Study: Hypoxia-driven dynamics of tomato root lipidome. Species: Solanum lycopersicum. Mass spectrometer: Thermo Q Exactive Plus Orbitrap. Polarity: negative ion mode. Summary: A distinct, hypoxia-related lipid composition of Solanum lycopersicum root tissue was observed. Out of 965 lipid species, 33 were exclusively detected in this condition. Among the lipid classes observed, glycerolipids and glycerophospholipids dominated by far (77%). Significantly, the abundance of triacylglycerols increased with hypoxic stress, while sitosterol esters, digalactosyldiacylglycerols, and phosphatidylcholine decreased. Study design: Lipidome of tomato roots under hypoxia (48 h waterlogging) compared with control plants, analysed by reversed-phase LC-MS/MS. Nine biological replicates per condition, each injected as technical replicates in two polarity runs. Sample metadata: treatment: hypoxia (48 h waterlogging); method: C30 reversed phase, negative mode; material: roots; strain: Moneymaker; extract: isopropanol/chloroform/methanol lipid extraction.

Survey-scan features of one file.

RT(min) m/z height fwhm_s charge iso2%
17.57 226.978 4.0e5 72 1 -
17.59 146.927 1.6e5 237 - -
17.59 417.876 1.4e5 43 - -
17.59 257.909 1.1e5 50 - -
17.59 116.924 9.4e4 22 - -
17.59 144.916 9.0e4 34 - -
17.59 144.978 7.3e4 26 - -
17.59 228.854 6.6e4 35 - -
17.62 199.850 3.6e5 74 - -
17.62 336.856 2.4e5 79 - -
17.62 115.915 1.3e5 19 - -
17.62 798.566 7.5e4 11 1 -
17.62 119.933 5.3e4 91 - -
17.65 303.899 3.3e5 70 - -
17.65 112.998 7.9e4 8 - -
17.65 158.892 7.7e4 34 - -
17.65 102.936 5.4e4 27 - -
17.67 756.556 3.9e5 11 1 13
17.67 806.592 9.1e4 13 1 -
17.67 418.877 5.3e4 37 - -
17.70 471.385 2.8e5 11 1 -
17.73 115.879 1.3e5 64 - -
17.73 965.642 5.3e4 11 - -
17.75 176.912 3.2e5 8 - -
17.75 116.886 7.8e4 74 - -
17.78 145.930 4.7e5 268 - -
17.78 115.924 1.4e5 128 - -
17.78 193.931 5.3e4 11 - -
17.81 130.928 3.7e5 114 - -
17.81 744.556 1.7e5 10 1 -
17.81 112.980 1.6e5 30 - -
17.81 330.857 1.4e5 64 - -
17.81 115.915 1.2e5 21 - -
17.81 200.851 8.9e4 75 - -
17.83 113.023 2.4e5 10 - -
17.89 117.918 5.5e5 8 - -
17.89 116.969 7.5e4 18 - -
17.91 112.998 8.2e4 18 - -
17.91 827.590 7.7e4 10 - -
17.97 144.928 8.3e4 18 - -
17.99 113.023 2.3e5 5 - -
17.99 112.988 1.9e5 50 - -
18.02 991.658 1.2e5 10 1 -
18.02 858.624 6.7e4 13 1 -
18.05 112.946 1.1e5 8 - -
18.05 756.555 1.0e5 10 1 -
18.05 654.568 8.3e4 11 1 -
18.07 117.918 5.4e5 14 - -
18.07 158.969 1.6e5 45 - -
18.07 112.998 1.2e5 21 - -
18.07 116.924 8.4e4 14 - -
18.07 144.979 7.4e4 51 - -
18.07 815.591 7.1e4 10 - -
18.10 274.896 1.4e5 61 - -
18.10 144.867 6.8e4 16 - -
18.13 259.901 4.9e5 64 1 -
18.13 113.023 2.4e5 6 - -
18.13 112.980 1.8e5 32 - -
18.13 115.915 1.3e5 34 - -
18.13 202.857 6.8e4 11 - -
18.13 132.899 6.2e4 19 - -
18.15 136.890 3.3e5 21 - -
18.15 201.858 2.5e5 64 - -
18.15 158.968 1.6e5 14 - -
18.15 260.899 1.4e5 19 - -
18.15 862.654 1.3e5 19 - -
18.15 135.894 1.3e5 19 - -
18.15 196.878 5.2e4 19 - -
18.18 974.625 1.9e5 16 1 22
18.18 384.263 1.0e5 21 - -
18.18 681.513 9.3e4 10 1 -
18.18 814.642 7.3e4 19 - -
18.21 849.589 2.1e5 10 1 -
18.21 158.911 8.6e4 19 - -
18.21 115.880 8.3e4 19 - -
18.21 928.635 6.2e4 19 - -
18.26 117.918 5.0e5 8 - -
18.26 922.640 9.2e4 10 - -
18.26 294.179 7.1e4 27 - -
18.26 815.646 5.9e4 13 - -
18.26 543.442 5.2e4 13 - -
18.29 113.023 2.4e5 6 - -
18.29 158.968 1.5e5 18 - -
18.29 158.968 1.4e5 21 - -
18.29 159.039 1.2e5 24 - -
18.29 127.039 1.1e5 74 - -
18.31 116.924 1.0e5 29 - -
18.34 932.676 4.6e5 11 1 17
18.34 714.507 1.5e5 11 - -
18.37 112.945 1.8e5 10 - -
18.37 112.980 1.7e5 18 - -
18.37 158.981 1.3e5 32 - -
18.37 158.909 1.2e5 22 - -
18.39 112.988 1.5e5 32 - -
18.39 115.941 1.2e5 99 - -
18.39 144.959 1.1e5 117 - -
18.39 870.624 8.9e4 10 - -
18.39 116.931 8.3e4 26 - -
18.42 217.854 7.1e4 54 - -
18.45 115.880 1.2e5 22 - -
18.45 115.961 1.2e5 19 - -
18.45 119.923 1.1e5 26 - -
18.45 144.867 6.7e4 21 - -
18.47 117.918 5.7e5 18 - -
18.47 334.855 1.6e5 83 - -
18.47 160.935 1.0e5 21 - -
18.47 144.916 9.3e4 8 - -
18.47 417.876 9.1e4 16 - -
18.47 119.933 7.0e4 13 - -
18.50 115.916 1.4e5 35 - -
18.50 158.968 1.3e5 32 - -
18.50 206.883 1.0e5 14 - -
18.50 115.925 6.6e4 16 - -
18.50 116.932 6.3e4 5 - -
18.53 828.577 4.4e5 13 1 16
18.53 842.590 2.4e5 11 1 -
18.53 112.998 9.1e4 24 - -
18.53 158.892 8.2e4 14 - -
18.53 820.608 5.2e4 11 - -
18.55 112.980 1.9e5 69 - -
18.55 204.882 6.4e4 18 - -
18.58 744.556 2.6e5 11 1 -
18.58 782.570 1.1e5 11 1 -
18.63 112.946 1.6e5 26 - -
18.69 113.024 2.2e5 22 - -
18.71 332.827 8.9e4 43 - -
18.71 709.562 6.3e4 10 1 -
18.74 612.558 5.2e4 10 - -
18.77 846.623 1.5e5 13 1 -
18.77 996.707 1.2e5 11 1 -
18.77 906.644 9.2e4 8 1 -
18.77 158.892 5.7e4 18 - -
18.80 844.652 2.2e5 11 1 15
18.80 158.909 1.2e5 45 - -
18.82 609.558 1.5e5 10 1 -
18.82 417.876 9.3e4 16 1 -
18.82 116.886 8.9e4 106 - -
18.82 723.536 7.8e4 10 - -
18.85 226.978 3.9e5 58 1 -
18.88 145.926 1.8e5 135 - -
18.88 228.906 1.5e5 191 - -
18.88 190.921 9.6e4 69 - -
18.88 116.931 8.9e4 53 - -
18.88 127.039 8.0e4 8 - -
18.90 874.663 3.8e5 16 1 13
18.93 112.981 1.7e5 21 - -
18.93 274.896 1.3e5 37 - -
18.93 338.858 9.4e4 79 1 -
18.93 242.906 9.0e4 21 - -
18.95 782.571 2.9e5 11 1 -
18.95 113.023 2.6e5 6 - -
18.95 135.894 1.0e5 37 - -
18.95 144.928 7.5e4 37 - -
18.95 158.892 7.1e4 6 - -
18.95 814.598 6.2e4 6 - -
18.98 112.998 8.1e4 22 - -
18.98 228.854 5.8e4 40 - -
19.01 136.890 3.0e5 51 - -
19.01 147.920 2.5e5 227 - -
19.01 837.589 6.1e4 6 - -
19.01 119.933 5.7e4 59 - -
19.03 176.912 2.3e5 10 - -
19.09 112.988 1.9e5 88 - -
19.09 137.023 1.7e5 309 - -
19.09 158.968 1.5e5 26 - -
19.09 956.614 1.1e5 11 1 37
19.09 946.691 1.0e5 11 1 -
19.09 116.968 8.1e4 43 - -
19.09 146.930 7.1e4 34 - -
19.09 248.960 6.4e4 69 - -
19.12 115.959 1.3e5 22 - -
19.12 796.587 1.3e5 10 1 -
19.12 849.589 1.0e5 11 1 -
19.12 127.039 9.2e4 18 - -
19.12 144.979 7.1e4 22 - -
19.12 495.315 7.1e4 6 - -
19.12 540.313 6.0e4 8 - -
19.12 910.624 6.0e4 8 1 -
19.14 130.928 3.2e5 6 - -
19.14 116.932 7.8e4 13 - -
19.14 656.584 5.4e4 8 - -
19.17 144.867 5.7e4 10 - -
19.20 158.892 7.7e4 14 - -
19.20 645.182 5.8e4 18 - -
19.22 112.981 2.0e5 13 - -
19.22 598.192 1.1e5 40 1 -
19.28 127.039 1.1e5 18 - -
19.28 158.910 1.1e5 29 - -
19.28 668.584 6.5e4 14 - -
19.30 112.980 1.7e5 21 - -
19.33 629.127 7.8e4 50 - -
19.33 151.988 6.7e4 21 - -
19.36 113.023 2.9e5 29 - -
19.36 144.978 7.0e4 35 - -
19.38 130.928 3.5e5 14 - -
19.38 176.913 2.4e5 6 - -
19.38 417.876 8.9e4 18 - -
19.38 144.928 8.1e4 59 - -
19.38 193.931 6.4e4 91 - -
19.41 100.925 5.4e5 71 - -
19.41 115.915 1.2e5 51 - -
19.41 868.608 1.1e5 11 1 -
19.44 854.592 4.0e5 14 1 19
19.44 872.638 1.0e5 11 1 -
19.46 874.663 2.2e5 16 1 24
19.46 112.998 8.8e4 42 - -
19.46 144.916 7.5e4 64 - -
19.54 116.924 1.0e5 37 - -
19.57 884.639 4.5e5 11 1 13
19.57 652.587 8.9e4 11 1 -
19.57 798.521 6.9e4 10 1 -
19.60 101.923 1.6e5 210 - -
19.62 115.916 1.3e5 29 - -
19.62 193.931 5.8e4 10 - -
19.65 112.980 1.9e5 21 - -
19.68 100.925 5.2e5 37 - -
19.68 128.927 1.8e5 151 - -
19.68 146.938 9.6e4 74 - -
19.68 158.990 6.3e4 40 - -
19.70 112.988 1.8e5 66 - -
19.70 127.039 9.1e4 18 - -
19.70 180.883 6.5e4 146 - -
19.78 113.023 2.5e5 14 - -
19.78 158.968 1.4e5 63 - -
19.81 872.639 2.6e5 13 1 18
19.81 577.499 6.1e4 21 - -
19.81 157.983 5.4e4 80 - -
19.84 112.980 1.9e5 29 - -
19.84 856.652 1.5e5 11 1 -
19.86 851.605 1.4e5 11 1 -
19.86 158.892 8.0e4 8 - -
19.89 826.598 1.1e5 13 1 -
19.92 116.931 8.0e4 37 - -
19.94 858.666 6.2e4 14 - -
20.00 158.892 8.0e4 14 - -
20.00 144.979 6.9e4 69 - -
20.02 784.587 4.1e5 10 1 16
20.02 998.722 3.2e5 11 1 -
20.02 158.968 1.3e5 31 - -
20.05 840.612 6.0e4 11 - -
20.11 113.023 2.7e5 18 - -
20.11 723.579 8.7e4 10 1 -
20.11 769.584 6.7e4 6 - -
20.13 100.925 4.6e5 10 - -
20.13 332.827 1.0e5 35 - -
20.13 630.129 6.5e4 16 - -
20.13 232.931 5.6e4 24 - -
20.13 972.706 5.4e4 10 1 -
20.16 112.981 2.5e5 14 - -
20.16 114.989 1.6e5 342 - -
20.16 112.998 7.9e4 14 - -
20.18 551.199 1.5e5 79 - -
20.24 117.918 4.8e5 8 - -
20.24 112.980 2.0e5 32 - -
20.24 333.856 1.6e5 122 - -
20.24 115.915 1.3e5 32 - -
20.24 257.909 1.2e5 83 - -
20.24 158.892 8.4e4 14 - -
20.24 116.968 8.3e4 71 - -
20.29 213.910 2.6e5 133 1 -
20.29 112.988 2.1e5 71 - -
20.29 112.946 2.0e5 24 - -
20.29 335.856 1.2e5 112 - -
20.29 860.639 1.1e5 10 1 -
20.29 856.652 9.9e4 10 1 -
20.29 144.866 8.6e4 91 - -
20.29 490.786 5.7e4 16 - -
20.32 162.892 2.3e5 202 - -
20.32 112.980 1.7e5 16 - -
20.32 127.039 1.0e5 22 - -
20.32 260.916 5.8e4 30 - -
20.32 294.950 5.4e4 29 - -
20.32 177.884 5.4e4 27 - -
20.35 112.998 8.0e4 24 - -
20.35 290.866 6.1e4 19 - -
20.37 712.610 1.4e5 13 1 -
20.37 826.588 1.1e5 11 1 -
20.37 780.598 9.1e4 11 1 -
20.37 214.909 8.2e4 40 - -
20.40 415.224 2.0e5 283 - -
20.40 115.960 1.3e5 69 - -
20.42 160.917 4.0e5 98 - -
20.42 131.914 3.0e5 265 1 -
20.42 856.608 1.7e5 13 1 -
20.42 101.940 1.7e5 170 - -
20.42 210.916 1.5e5 87 - -
20.42 116.931 9.8e4 32 - -
20.42 332.855 9.7e4 51 - -
20.42 144.916 7.2e4 6 - -
20.42 341.240 6.6e4 26 - -
20.45 219.878 3.8e5 136 - -
20.45 190.888 2.2e5 167 - -
20.45 188.887 1.5e5 91 - -
20.45 187.888 1.4e5 120 - -
20.45 212.849 7.4e4 74 - -
20.45 161.918 6.3e4 29 - -
20.45 119.933 5.5e4 91 - -
20.48 222.878 5.6e5 164 - -
20.48 130.928 3.8e5 39 - -
20.48 220.877 3.6e5 207 - -
20.48 216.879 2.9e5 273 - -
20.48 218.878 2.2e5 74 - -
20.48 224.880 2.2e5 233 - -
20.48 101.923 1.9e5 58 - -
20.48 176.912 1.4e5 29 - -
20.48 483.196 1.3e5 24 1 -
20.48 157.900 1.3e5 234 - -
20.48 186.887 9.7e4 32 - -
20.48 826.633 5.8e4 11 - -
20.48 150.889 5.4e4 40 - -
20.51 383.259 4.4e5 35 - -
20.51 134.921 2.4e5 115 - -
20.51 221.878 2.0e5 101 - -
20.51 115.924 1.6e5 154 - -
20.51 158.981 1.5e5 146 - -
20.51 116.932 1.0e5 27 - -
20.51 144.929 9.2e4 38 - -
20.51 842.672 8.2e4 19 - -
20.51 782.525 7.5e4 8 1 -
20.51 636.592 7.5e4 5 - -
20.53 158.910 1.3e5 45 - -
20.53 407.169 1.2e5 53 1 -
20.53 115.961 9.4e4 22 - -
20.53 159.982 7.9e4 22 - -
20.53 132.927 6.0e4 16 - -
20.56 115.879 1.5e5 38 - -
20.56 116.886 9.4e4 34 - -
20.56 159.041 8.0e4 19 - -
20.59 868.608 5.3e5 14 1 -
20.59 384.263 1.2e5 32 1 -
20.59 956.665 8.2e4 19 1 -
20.61 768.598 8.3e4 8 - -
20.61 843.677 6.0e4 14 - -
20.64 737.594 3.6e5 10 1 14
20.64 113.023 2.5e5 6 - -
20.64 783.599 2.4e5 10 1 -
20.64 890.685 2.3e5 18 - -
20.64 115.915 1.5e5 47 - -
20.64 159.039 1.2e5 16 - -
20.64 814.588 9.6e4 8 1 -
20.64 700.610 8.0e4 10 1 -
20.64 116.969 7.1e4 40 - -
20.67 117.918 5.3e5 6 - -
20.67 879.636 2.0e5 10 1 -
20.67 112.981 1.7e5 23 - -
20.67 158.968 1.6e5 37 - -
20.67 158.969 1.4e5 37 - -
20.67 144.916 6.5e4 32 - -
20.67 144.980 6.4e4 40 - -
20.67 313.079 6.1e4 10 - -
20.69 158.892 8.6e4 11 - -
20.69 239.060 8.3e4 14 - -
20.69 165.040 6.5e4 11 - -
20.72 898.655 1.4e5 13 1 -
20.72 763.609 8.0e4 8 1 -
20.72 809.616 5.7e4 10 - -
20.75 870.623 3.0e5 11 1 18
20.77 112.980 1.8e5 23 - -
20.77 853.620 9.3e4 10 1 -
20.80 117.918 5.2e5 21 - -
20.80 826.588 1.1e5 11 1 -
20.80 712.610 1.1e5 10 1 -
20.80 780.598 8.7e4 10 1 -
20.80 111.007 7.8e4 111 - -
20.83 127.039 1.1e5 31 - -
20.83 158.911 9.0e4 23 - -
20.88 772.587 1.1e5 10 1 -
20.88 172.097 8.2e4 368 - -
20.91 810.602 1.5e5 10 1 -
20.93 598.191 1.1e5 77 - -
20.93 127.039 9.7e4 21 - -
20.96 551.199 2.3e5 40 1 -
20.99 146.922 3.2e5 273 - -
20.99 112.946 2.0e5 8 - -
20.99 112.980 2.0e5 6 - -
20.99 763.610 9.1e4 8 - -
20.99 299.919 6.0e4 32 - -
21.01 113.024 2.8e5 18 - -
21.01 840.612 7.2e4 10 1 -
21.01 248.960 6.5e4 31 - -
21.04 112.998 1.0e5 48 - -
21.04 332.827 6.9e4 37 - -
21.07 112.980 2.1e5 30 - -
21.07 203.883 6.7e4 140 - -
21.10 527.447 2.0e5 10 1 -
21.10 158.968 1.1e5 24 - -
21.10 158.892 1.0e5 13 - -
21.10 115.916 9.7e4 14 - -
21.10 193.931 6.8e4 80 - -
21.10 666.605 5.3e4 6 - -
21.12 872.684 3.7e5 10 1 17
21.12 867.636 1.2e5 10 1 -
21.12 335.856 9.7e4 29 - -
21.12 159.982 7.6e4 48 - -
21.12 158.990 7.5e4 48 - -
21.12 986.662 6.7e4 10 1 -
21.12 940.671 5.2e4 6 - -
21.15 115.959 1.2e5 27 - -
21.15 583.136 1.2e5 42 1 -
21.15 115.915 1.1e5 19 - -
